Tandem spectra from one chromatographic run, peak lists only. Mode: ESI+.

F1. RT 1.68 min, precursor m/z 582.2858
No.;m/e;Int.
1;183.077;0.13
2;187.106;0.48
3;216.123;0.18
4;226.119;0.17
5;240.132;0.18
6;244.128;0.13
7;268.098;0.13
8;268.128;0.19
9;271.098;0.13
10;293.114;0.26
11;323.118;0.14
12;357.178;0.53
13;358.182;0.16
14;396.186;0.28
15;428.147;0.17
16;454.235;1.00
17;455.234;0.46
18;509.235;0.14

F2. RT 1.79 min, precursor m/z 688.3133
No.;m/e;Int.
1;110.071;0.41
2;227.114;1.00
3;228.118;0.13
4;251.145;0.20
5;340.200;0.13
6;380.185;0.14
7;397.224;0.24
8;526.263;0.34
9;527.225;0.14
10;604.268;0.36
11;616.264;0.24
12;617.285;0.16
13;634.284;0.70
14;635.285;0.20
15;652.288;0.47
16;653.300;0.18
17;670.307;0.43
18;688.316;0.35

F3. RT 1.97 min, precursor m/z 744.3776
No.;m/e;Int.
1;188.074;0.16
2;192.101;0.21
3;215.139;0.30
4;216.140;0.18
5;219.112;0.18
6;237.124;0.27
7;324.194;0.16
8;430.205;0.22
9;446.201;0.40
10;454.234;0.26
11;458.207;0.18
12;476.213;0.48
13;660.332;0.79
14;673.336;0.21
15;690.352;1.00
16;691.351;0.43
17;726.361;0.48
18;744.377;0.49

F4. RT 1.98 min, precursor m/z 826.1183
No.;m/e;Int.
1;132.078;0.01
2;144.081;0.01
3;146.060;0.02
4;188.071;0.46
5;189.074;0.04
6;190.077;0.01
7;205.098;0.13
8;206.100;0.02
9;540.005;0.02
10;558.019;0.01
11;622.029;1.00
12;623.028;0.14
13;624.033;0.03

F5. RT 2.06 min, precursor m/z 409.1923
No.;m/e;Int.
1;84.045;0.03
2;112.085;0.02
3;118.065;0.02
4;132.081;0.04
5;136.075;0.03
6;144.079;0.09
7;146.058;0.23
8;154.086;0.01
9;159.093;0.07
10;166.088;0.03
11;167.097;0.03
12;170.060;0.01
13;188.070;1.00
14;189.074;0.15
15;190.074;0.02
16;205.099;0.18
17;245.111;0.05
18;299.143;0.01

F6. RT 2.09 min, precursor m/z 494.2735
No.;m/e;Int.
1;108.046;0.22
2;127.038;0.21
3;127.086;0.29
4;155.079;0.36
5;164.111;0.29
6;165.112;0.23
7;188.074;0.37
8;196.133;0.23
9;212.128;0.29
10;216.122;0.35
11;230.139;1.00
12;248.150;0.27
13;263.176;0.71
14;277.190;0.23
15;291.167;0.27
16;311.196;0.56
17;410.231;0.36
18;440.237;0.54

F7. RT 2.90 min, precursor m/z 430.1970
No.;m/e;Int.
1;84.044;0.05
2;157.134;0.06
3;188.071;0.06
4;199.183;0.06
5;270.132;0.06
6;287.157;0.08
7;296.163;0.06
8;310.159;0.18
9;310.662;0.15
10;316.143;0.15
11;330.139;0.14
12;380.662;1.00
13;381.164;0.58
14;381.662;0.09
15;382.659;0.11
16;408.189;0.06
17;423.194;0.09
18;430.196;0.36

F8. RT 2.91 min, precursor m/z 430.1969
No.;m/e;Int.
1;86.096;0.16
2;195.084;0.04
3;270.130;0.06
4;287.161;0.12
5;310.159;0.30
6;310.660;0.08
7;316.140;0.23
8;317.137;0.09
9;330.139;0.18
10;365.670;0.07
11;366.182;0.09
12;371.657;0.06
13;372.151;0.05
14;380.664;1.00
15;381.164;0.44
16;381.663;0.11
17;423.190;0.07
18;430.197;0.37

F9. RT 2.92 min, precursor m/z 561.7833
No.;m/e;Int.
1;86.096;0.08
2;120.079;0.15
3;136.075;1.00
4;183.145;0.06
5;217.135;0.54
6;229.153;0.08
7;230.119;0.16
8;235.108;0.07
9;235.143;0.69
10;236.150;0.24
11;245.129;0.37
12;263.141;0.09
13;309.159;0.07
14;422.201;0.08
15;430.714;0.30
16;431.222;0.23
17;458.184;0.07
18;519.256;0.07

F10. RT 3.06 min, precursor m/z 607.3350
No.;m/e;Int.
1;120.080;0.07
2;133.060;0.09
3;136.075;0.13
4;155.080;0.09
5;183.149;0.11
6;185.166;0.10
7;213.084;0.10
8;213.159;0.11
9;217.132;0.08
10;230.113;1.00
11;231.116;0.08
12;245.129;0.08
13;252.141;0.06
14;337.224;0.25
15;365.220;0.13
16;376.224;0.06
17;399.201;0.07
18;594.330;0.14

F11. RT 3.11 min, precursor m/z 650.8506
No.;m/e;Int.
1;173.128;0.21
2;201.124;0.32
3;202.124;0.07
4;213.089;0.06
5;217.132;0.09
6;230.114;1.00
7;231.116;0.11
8;245.131;0.08
9;252.132;0.06
10;300.192;0.29
11;301.190;0.07
12;337.225;0.19
13;365.218;0.30
14;366.222;0.08
15;463.255;0.11
16;594.323;0.15
17;595.325;0.08
18;609.343;0.10

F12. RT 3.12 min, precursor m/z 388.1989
No.;m/e;Int.
1;116.069;0.15
2;120.079;0.20
3;126.055;0.17
4;149.023;0.14
5;171.148;0.48
6;199.145;0.23
7;246.126;0.16
8;297.151;0.34
9;298.144;0.19
10;313.136;0.14
11;318.106;0.15
12;320.143;0.43
13;326.190;0.14
14;361.671;0.20
15;368.670;1.00
16;369.176;0.44
17;384.665;0.15
18;386.163;0.22

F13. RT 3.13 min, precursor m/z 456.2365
No.;m/e;Int.
1;86.095;0.03
2;120.079;0.04
3;136.075;1.00
4;137.080;0.05
5;217.136;0.03
6;229.150;0.04
7;235.144;0.17
8;236.150;0.05
9;245.122;0.03
10;283.906;0.03
11;286.171;0.03
12;292.127;0.04
13;318.177;0.04
14;359.206;0.03
15;369.691;0.03
16;393.184;0.04
17;405.210;0.09
18;439.194;0.05

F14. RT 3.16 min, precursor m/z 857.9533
No.;m/e;Int.
1;86.097;0.19
2;245.113;1.00
3;246.119;0.17
4;342.189;0.08
5;355.158;0.13
6;373.165;0.12
7;395.264;0.12
8;409.170;0.08
9;439.182;0.15
10;455.264;0.14
11;465.758;0.09
12;583.323;0.43
13;584.335;0.19
14;734.372;0.09
15;827.419;0.16
16;828.433;0.08
17;829.439;0.09
18;833.438;0.15

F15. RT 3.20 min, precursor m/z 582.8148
No.;m/e;Int.
1;86.098;0.21
2;120.080;0.12
3;155.082;0.21
4;215.139;0.13
5;227.177;0.16
6;229.155;1.00
7;230.109;0.18
8;230.133;0.13
9;245.121;0.19
10;272.165;0.17
11;293.192;0.30
12;311.197;0.21
13;321.180;0.27
14;326.206;0.12
15;383.237;0.26
16;466.228;0.16
17;484.244;0.15
18;517.789;0.12

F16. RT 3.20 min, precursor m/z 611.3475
No.;m/e;Int.
1;84.043;0.05
2;86.095;0.12
3;101.069;0.07
4;169.133;0.10
5;181.098;0.06
6;197.129;0.17
7;217.135;0.05
8;245.112;1.00
9;246.116;0.16
10;295.185;0.06
11;296.198;0.15
12;395.267;0.11
13;455.262;0.11
14;456.265;0.05
15;472.288;0.08
16;492.312;0.06
17;583.323;0.15
18;584.329;0.05

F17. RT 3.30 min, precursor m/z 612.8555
No.;m/e;Int.
1;86.095;0.29
2;189.087;0.45
3;195.114;0.26
4;197.133;0.30
5;199.108;0.51
6;199.144;0.96
7;215.141;0.26
8;227.102;0.29
9;229.117;0.24
10;245.112;0.92
11;246.118;0.27
12;247.132;0.43
13;344.179;1.00
14;395.263;0.24
15;455.266;0.29
16;555.332;0.28
17;583.325;0.68
18;584.322;0.24

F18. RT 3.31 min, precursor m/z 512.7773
No.;m/e;Int.
1;86.095;0.71
2;136.076;0.53
3;185.164;1.00
4;186.168;0.15
5;245.105;0.11
6;245.139;0.12
7;255.114;0.10
8;267.045;0.12
9;298.100;0.13
10;312.922;0.17
11;348.933;0.11
12;353.957;0.16
13;370.208;0.11
14;405.215;0.24
15;414.191;0.11
16;439.197;0.11
17;456.268;0.19
18;470.226;0.11

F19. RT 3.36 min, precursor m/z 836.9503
No.;m/e;Int.
1;129.102;0.13
2;199.106;0.14
3;227.103;0.12
4;230.113;1.00
5;296.201;0.14
6;331.160;0.54
7;344.184;0.76
8;345.187;0.14
9;360.189;0.14
10;397.239;0.16
11;607.298;0.17
12;626.350;0.19
13;644.008;0.20
14;671.885;0.16
15;672.373;0.29
16;707.408;0.33
17;725.426;0.21
18;836.941;0.56

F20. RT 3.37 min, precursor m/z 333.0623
No.;m/e;Int.
1;76.020;0.08
2;86.094;0.11
3;130.065;0.31
4;142.071;0.09
5;146.084;0.09
6;154.123;0.09
7;157.080;0.12
8;192.087;0.10
9;209.053;0.09
10;214.041;0.12
11;230.885;0.09
12;239.998;0.09
13;248.942;0.09
14;252.871;0.09
15;259.091;0.11
16;285.119;0.10
17;301.901;0.11
18;333.061;1.00

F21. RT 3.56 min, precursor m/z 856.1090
No.;m/e;Int.
1;173.126;0.11
2;195.117;0.10
3;201.119;0.11
4;214.845;0.10
5;245.113;1.00
6;340.164;0.15
7;506.773;0.13
8;556.792;0.10
9;583.316;0.12
10;607.364;0.12
11;644.007;0.12
12;653.351;0.11
13;696.853;0.10
14;785.399;0.12
15;785.752;0.19
16;786.074;0.10
17;786.417;0.21
18;849.398;0.11

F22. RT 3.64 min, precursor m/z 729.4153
No.;m/e;Int.
1;199.107;0.29
2;200.140;0.53
3;227.103;0.39
4;228.136;0.27
5;326.171;0.11
6;342.184;0.14
7;344.183;1.00
8;345.185;0.29
9;358.217;0.14
10;368.208;0.12
11;405.212;0.14
12;455.267;0.31
13;472.293;0.11
14;583.323;0.94
15;584.322;0.23
16;620.342;0.13
17;638.354;0.28
18;639.359;0.13

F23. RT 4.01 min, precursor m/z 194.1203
No.;m/e;Int.
1;81.044;0.04
2;81.072;0.06
3;84.934;0.06
4;99.947;0.04
5;99.969;0.03
6;104.050;0.06
7;107.049;0.32
8;107.974;0.04
9;116.001;0.03
10;120.083;0.06
11;125.020;0.04
12;130.015;0.05
13;135.043;1.00
14;136.047;0.06
15;143.985;0.03
16;145.965;0.04
17;149.013;0.04

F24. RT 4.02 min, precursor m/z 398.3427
No.;m/e;Int.
1;86.097;0.08
2;98.099;0.20
3;98.973;0.07
4;115.958;0.07
5;119.051;0.07
6;130.014;0.07
7;131.001;0.13
8;219.099;0.07
9;232.962;0.09
10;247.072;0.08
11;262.922;0.07
12;273.168;0.07
13;276.005;0.08
14;296.011;0.09
15;334.018;0.09
16;336.975;0.09
17;354.105;0.09
18;398.338;1.00

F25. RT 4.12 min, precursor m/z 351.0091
No.;m/e;Int.
1;91.057;0.07
2;114.009;0.07
3;147.104;0.07
4;155.888;0.07
5;165.056;0.07
6;174.992;0.08
7;199.150;0.09
8;206.990;0.07
9;224.973;0.06
10;225.029;0.09
11;232.929;0.07
12;233.124;0.06
13;233.190;1.00
14;277.082;0.07
15;287.092;0.09
16;289.051;0.08
17;300.926;0.09
18;349.201;0.10

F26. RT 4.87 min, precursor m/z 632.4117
No.;m/e;Int.
1;213.166;0.03
2;245.153;0.03
3;319.241;0.03
4;337.252;0.03
5;355.263;1.00
6;356.267;0.29
7;357.269;0.04
8;373.274;0.19
9;374.276;0.07
10;428.264;0.02
11;429.233;0.02
12;431.276;0.09
13;432.280;0.03
14;447.242;0.16
15;448.246;0.06
16;465.253;0.25
17;466.259;0.07
18;483.260;0.06

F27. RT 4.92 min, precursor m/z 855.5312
No.;m/e;Int.
1;355.265;0.19
2;356.265;0.06
3;398.340;0.06
4;431.277;0.14
5;435.257;0.05
6;447.246;0.36
7;448.245;0.08
8;453.264;0.13
9;465.204;0.06
10;465.251;0.46
11;466.255;0.18
12;471.211;0.04
13;483.253;0.14
14;644.007;0.04
15;649.725;0.04
16;651.884;0.04
17;667.935;0.04
18;855.531;1.00

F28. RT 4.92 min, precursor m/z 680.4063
No.;m/e;Int.
1;185.130;0.06
2;355.260;1.00
3;356.267;0.38
4;357.274;0.06
5;373.275;0.45
6;410.265;0.06
7;428.775;0.14
8;447.242;0.13
9;448.235;0.09
10;465.253;0.15
11;466.254;0.12
12;467.257;0.06
13;483.267;0.07
14;596.398;0.06
15;623.902;0.06
16;624.414;0.05
17;632.911;0.08
18;642.387;0.09

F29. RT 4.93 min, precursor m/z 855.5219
No.;m/e;Int.
1;355.261;0.06
2;431.275;0.21
3;447.241;0.27
4;448.241;0.07
5;449.180;0.05
6;453.256;0.07
7;465.253;0.70
8;466.258;0.22
9;469.239;0.07
10;483.256;0.08
11;485.271;0.04
12;579.842;0.05
13;652.387;0.05
14;714.401;0.05
15;763.052;0.06
16;801.501;0.05
17;829.287;0.05
18;855.526;1.00

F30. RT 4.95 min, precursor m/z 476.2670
No.;m/e;Int.
1;246.160;0.07
2;294.792;0.08
3;328.175;0.07
4;337.248;0.09
5;341.146;0.07
6;355.266;1.00
7;356.267;0.33
8;372.895;0.06
9;373.274;0.07
10;410.759;0.07
11;429.230;0.17
12;431.267;0.08
13;433.282;0.11
14;447.240;0.58
15;448.237;0.09
16;449.236;0.10
17;465.255;0.56
18;466.259;0.16

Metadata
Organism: Cutibacterium acnes
Mass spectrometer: maXis
Preparation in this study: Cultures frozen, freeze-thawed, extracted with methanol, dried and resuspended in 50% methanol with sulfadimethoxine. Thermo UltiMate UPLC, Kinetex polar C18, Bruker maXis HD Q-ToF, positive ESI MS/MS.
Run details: extract: methanol; strain: Propionibacterium acnes SK182; time: 72 h anaerobic incubation; material: bacterial culture; method: polar C18 reverse phase, positive ESI, maXis Q-ToF; medium: reinforced clostridial medium with bile salts
Data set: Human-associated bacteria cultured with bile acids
